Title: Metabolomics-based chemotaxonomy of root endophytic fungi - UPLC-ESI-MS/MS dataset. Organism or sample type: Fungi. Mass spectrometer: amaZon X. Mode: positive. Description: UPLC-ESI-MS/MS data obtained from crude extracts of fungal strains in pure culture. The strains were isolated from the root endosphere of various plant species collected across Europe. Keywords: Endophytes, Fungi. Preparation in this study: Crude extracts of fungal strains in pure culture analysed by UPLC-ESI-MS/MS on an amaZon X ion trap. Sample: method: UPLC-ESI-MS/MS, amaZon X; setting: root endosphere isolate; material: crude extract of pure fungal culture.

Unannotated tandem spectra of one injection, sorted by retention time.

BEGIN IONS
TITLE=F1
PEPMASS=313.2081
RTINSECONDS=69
267.108 100
295.189 64
227.094 52
231.066 32
239.145 24
226.272 21
255.949 21
232.084 20
121.116 20
177.209 20
END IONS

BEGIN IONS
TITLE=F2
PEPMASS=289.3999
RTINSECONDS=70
189.007 100
129.014 16
271.036 15
111.082 11
208.060 10
153.078 8
239.979 7
171.041 7
272.007 7
228.994 6
END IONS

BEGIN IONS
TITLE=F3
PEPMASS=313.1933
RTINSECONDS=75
267.184 100
293.246 73
295.120 72
187.147 65
296.147 58
109.134 53
257.146 53
123.165 47
117.084 44
163.059 44
END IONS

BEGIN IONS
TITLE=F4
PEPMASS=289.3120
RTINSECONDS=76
189.011 100
272.084 39
271.144 32
129.118 29
111.049 28
172.047 20
227.930 19
190.154 17
229.009 16
240.059 15
END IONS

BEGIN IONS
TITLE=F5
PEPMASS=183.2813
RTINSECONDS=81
147.053 100
163.012 59
164.981 49
148.928 23
141.929 22
153.053 19
168.041 17
133.020 10
163.865 5
109.142 4
END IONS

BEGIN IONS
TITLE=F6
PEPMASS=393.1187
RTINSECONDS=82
268.116 100
149.006 78
267.062 37
376.244 36
199.112 34
269.071 29
335.098 22
322.210 22
293.741 22
375.230 22
END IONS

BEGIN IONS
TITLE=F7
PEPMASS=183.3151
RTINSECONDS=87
165.023 100
117.080 74
147.053 72
163.007 56
121.053 51
154.084 38
153.021 35
119.151 33
125.147 32
133.053 27
END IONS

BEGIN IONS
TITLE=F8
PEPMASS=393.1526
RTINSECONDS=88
268.133 100
148.954 92
267.125 77
278.962 60
377.339 56
269.123 40
335.175 36
375.231 33
376.276 30
113.098 26
END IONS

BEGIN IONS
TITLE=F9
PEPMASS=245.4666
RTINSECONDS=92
120.057 100
217.032 99
227.172 58
186.102 55
201.075 46
226.988 40
144.105 34
198.857 30
156.959 25
175.079 24
END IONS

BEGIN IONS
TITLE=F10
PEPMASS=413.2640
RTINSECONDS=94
301.131 100
397.117 78
368.173 76
396.180 70
395.329 69
133.022 59
350.024 53
233.086 53
251.179 50
302.141 50
END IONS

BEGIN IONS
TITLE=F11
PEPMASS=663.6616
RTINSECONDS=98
607.316 100
551.232 65
608.327 36
495.269 30
552.234 26
618.801 13
600.985 12
496.305 11
561.116 10
626.705 10
END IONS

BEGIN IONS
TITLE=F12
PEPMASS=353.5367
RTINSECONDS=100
336.085 100
334.192 68
317.019 54
165.039 36
335.190 34
337.178 30
335.012 29
257.116 27
160.084 24
261.084 22
END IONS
